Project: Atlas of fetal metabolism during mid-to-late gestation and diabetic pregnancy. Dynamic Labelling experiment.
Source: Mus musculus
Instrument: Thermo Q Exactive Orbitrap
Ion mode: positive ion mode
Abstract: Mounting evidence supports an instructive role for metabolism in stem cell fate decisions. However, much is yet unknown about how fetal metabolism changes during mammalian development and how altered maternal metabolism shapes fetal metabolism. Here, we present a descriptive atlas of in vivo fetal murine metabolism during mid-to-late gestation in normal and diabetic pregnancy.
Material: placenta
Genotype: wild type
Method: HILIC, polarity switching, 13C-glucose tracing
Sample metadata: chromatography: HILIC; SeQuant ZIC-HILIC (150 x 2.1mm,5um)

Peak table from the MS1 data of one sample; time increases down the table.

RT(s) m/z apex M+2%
291 235.165 5.7e7 1
291 119.090 4.2e7 -
291 257.147 1.3e6 -
291 352.243 6.2e5 -
291 140.068 4.9e5 -
291 236.162 3.8e5 -
291 491.304 3.0e5 -
294 118.082 4.9e6 2
294 118.083 4.5e6 2
294 118.079 1.2e6 9
297 133.032 1.3e6 -
297 118.097 2.7e5 -
300 137.046 5.8e6 -
300 248.149 4.2e6 -
300 150.058 2.2e6 -
300 291.069 9.0e5 -
300 104.053 6.2e5 -
300 269.087 6.0e5 -
300 307.043 2.4e5 -
303 227.079 1.9e5 -
307 188.070 4.9e6 -
307 205.097 2.3e6 -
307 146.060 2.6e5 -
310 138.055 8.0e6 -
313 162.112 2.0e5 -
313 166.086 2.0e5 -
316 79.022 9.5e5 -
316 104.071 5.3e5 -
316 139.050 2.6e5 -
320 112.051 1.6e6 -
320 244.092 2.7e5 -
320 217.068 2.4e5 -
323 148.097 5.4e5 -
323 274.139 1.9e5 -
327 104.071 1.0e6 -
327 72.081 6.2e5 -
330 152.057 1.3e6 -
333 212.095 1.4e7 5
333 72.081 2.2e6 -
333 170.092 1.5e6 1
